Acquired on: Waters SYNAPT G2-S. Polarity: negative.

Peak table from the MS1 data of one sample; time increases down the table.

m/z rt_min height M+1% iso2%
786.498 9.58 6.8e2 - -
632.351 9.58 6.5e2 - -
467.318 9.58 5.5e2 - -
670.320 9.58 5.0e2 - -
1047.539 9.60 4.4e3 - -
608.296 9.60 1.3e3 - -
281.248 9.60 1.3e3 - -
700.244 9.60 9.1e2 - -
680.315 9.62 4.6e3 32 -
598.206 9.62 4.5e3 - -
1167.528 9.62 4.4e3 - -
602.300 9.62 3.1e3 - -
878.498 9.62 3.0e3 - -
800.447 9.62 2.4e3 - -
860.506 9.62 2.2e3 - -
988.553 9.62 2.2e3 - -
682.263 9.62 2.1e3 - -
409.235 9.62 1.9e3 - -
564.287 9.62 1.8e3 40 -
583.195 9.62 1.7e3 - -
553.256 9.62 1.5e3 - -
1135.591 9.62 1.4e3 - -
214.049 9.62 1.1e3 - -
1169.539 9.62 9.8e2 - -
458.236 9.62 9.4e2 - -
629.316 9.62 8.5e2 - -
995.603 9.63 3.4e3 - -
434.236 9.63 2.6e3 25 -
259.243 9.63 1.7e3 - -
669.321 9.63 1.5e3 46 -
776.381 9.65 3.1e3 42 -
830.496 9.65 2.2e3 45 -
392.226 9.65 2.2e3 - -
281.243 9.65 1.8e3 - -
838.558 9.65 1.2e3 - -
854.497 9.65 1.2e3 - -
242.080 9.65 1.1e3 - -
435.246 9.65 7.6e2 - -
583.323 9.65 4.3e2 - -
812.508 9.67 3.4e3 40 29
608.317 9.67 3.0e3 - -
578.300 9.67 2.8e3 - -
634.264 9.67 2.8e3 - -
505.257 9.67 2.5e3 - -
940.554 9.67 2.3e3 46 -
540.286 9.67 2.2e3 - -
836.509 9.67 1.9e3 - -
556.297 9.67 1.7e3 - -
559.301 9.67 1.6e3 39 -
480.273 9.67 1.4e3 31 -
608.355 9.67 1.2e3 - -
580.297 9.67 7.8e2 - -
506.285 9.67 6.0e2 - -
152.996 9.67 6.0e2 - -
595.317 9.67 5.6e2 - -
493.255 9.67 4.9e2 - -
489.210 9.67 4.5e2 - -
438.262 9.68 2.9e3 - -
367.213 9.68 2.4e3 29 -
1143.532 9.68 2.3e3 53 -
623.319 9.68 9.7e2 - -
341.187 9.68 7.7e2 - -
626.329 9.68 6.6e2 - -
457.237 9.68 6.6e2 - -
1111.590 9.68 6.5e2 - -
824.448 9.70 2.1e3 - -
664.344 9.70 2.1e3 41 -
816.481 9.70 2.0e3 - -
584.231 9.70 2.0e3 - -
689.348 9.70 7.4e2 52 -
949.552 9.70 6.9e2 - -
818.497 9.70 5.9e2 - -
680.316 9.73 4.4e3 - -
464.283 9.73 1.3e3 - -
573.300 9.73 6.0e2 - -
714.352 9.73 5.2e2 - -
892.512 9.75 3.5e3 - -
1168.530 9.75 1.9e3 - -
583.195 9.75 1.4e3 - -
695.339 9.75 9.1e2 - -
794.494 9.75 4.3e2 - -
562.249 9.76 1.1e3 - -
464.281 9.76 1.1e3 - -
411.240 9.76 1.0e3 - -
479.280 9.76 9.7e2 - -
337.184 9.76 6.2e2 - -
457.233 9.76 6.0e2 - -
279.192 9.76 4.8e2 - -
868.511 9.78 4.3e3 - -
995.603 9.78 3.3e3 - -
329.247 9.78 2.7e3 - -
594.279 9.78 2.5e3 - -
641.301 9.78 9.1e2 - -
536.298 9.78 6.2e2 - -
627.349 9.80 1.8e3 - -
856.512 9.80 1.1e3 - -
870.515 9.80 9.7e2 - -
842.551 9.80 8.1e2 - -
596.291 9.80 7.5e2 - -
492.344 9.80 5.1e2 - -
338.194 9.82 4.6e3 - -
632.316 9.82 4.5e3 32 -
796.512 9.82 3.5e3 54 -
554.299 9.82 3.5e3 27 46
584.394 9.82 2.9e3 - -
540.286 9.82 2.6e3 67 -
634.265 9.82 1.9e3 - -
736.182 9.82 1.9e3 - -
88.041 9.82 1.9e3 - -
505.257 9.82 1.7e3 - -
704.244 9.82 1.5e3 - -
862.541 9.82 8.5e2 38 -
634.331 9.82 7.2e2 - -
812.501 9.82 6.8e2 - -
830.493 9.82 6.7e2 - -
233.154 9.83 3.8e3 - -
522.281 9.83 2.5e3 26 -
363.215 9.83 1.6e3 - -
584.318 9.83 1.5e3 - -
370.132 9.83 1.4e3 - -
687.276 9.83 1.4e3 - -
501.097 9.83 1.2e3 - -
713.348 9.83 1.1e3 - -
623.345 9.83 8.3e2 62 59
515.289 9.83 6.4e2 - -
349.157 9.83 4.5e2 - -
359.186 9.85 4.6e3 21 -
520.302 9.85 2.1e3 - -
605.386 9.85 2.1e3 55 -
664.343 9.85 2.0e3 - -
269.212 9.85 1.4e3 - -
639.370 9.85 1.2e3 - -
803.399 9.85 7.0e2 - -
433.235 9.85 6.7e2 - -
520.780 9.85 6.4e2 - -
430.294 9.85 6.0e2 - -
535.304 9.85 5.7e2 - -
431.116 9.87 2.7e3 30 -
393.170 9.87 2.7e3 25 -
391.124 9.87 2.6e3 32 -
216.853 9.87 1.8e3 - -
465.101 9.87 1.6e3 - -
183.012 9.87 1.5e3 - -
425.108 9.87 1.5e3 32 -
376.176 9.87 1.2e3 - -
621.333 9.87 1.2e3 54 -
857.510 9.87 1.0e3 - -
282.122 9.87 9.5e2 - -
455.266 9.87 6.6e2 - -
591.371 9.87 6.5e2 - -
199.851 9.87 6.1e2 - -
607.419 9.87 5.4e2 - -
483.298 9.87 5.0e2 - -
194.906 9.88 2.2e3 - -
1026.490 9.88 1.4e3 - -
903.513 9.88 1.0e3 - -
528.270 9.88 8.7e2 - -
160.936 9.88 5.4e2 - -
387.217 9.88 5.0e2 - -
217.854 9.88 4.8e2 - -
900.405 9.88 4.2e2 - -
602.217 9.91 3.2e3 - -
546.279 9.91 2.4e3 - -
626.215 9.91 2.3e3 - -
754.246 9.91 1.9e3 41 -
860.413 9.91 1.8e3 - -
928.518 9.91 1.8e3 37 -
722.458 9.91 1.6e3 37 -
592.284 9.91 1.5e3 - -
594.279 9.91 1.5e3 33 -
992.540 9.91 8.9e2 85 -
585.235 9.91 7.9e2 - -
532.264 9.91 7.1e2 - -
924.486 9.91 7.0e2 - -
840.482 9.91 5.4e2 - -
479.319 9.91 5.2e2 - -
473.245 9.91 5.1e2 - -
521.306 9.91 4.7e2 - -
256.846 9.91 4.5e2 - -
906.532 9.91 4.3e2 - -
524.298 9.93 1.9e3 34 -
568.359 9.93 5.9e2 - -
478.199 9.93 5.5e2 - -
475.261 9.95 2.7e3 28 -
766.463 9.95 2.5e3 - -
686.273 9.95 1.4e3 - -
683.330 9.95 8.2e2 - -
607.415 9.95 7.0e2 - -
349.202 9.95 5.8e2 - -
468.701 9.95 5.4e2 - -
611.316 9.95 5.4e2 - -
1066.474 9.95 4.2e2 - -
492.308 9.96 3.6e3 34 -
293.208 9.96 3.4e3 15 -
592.194 9.96 2.9e3 - -
658.329 9.96 2.7e3 - -
870.527 9.96 2.4e3 - -
624.258 9.96 8.6e2 - -
660.277 9.96 8.4e2 - -
683.338 9.96 7.6e2 - -
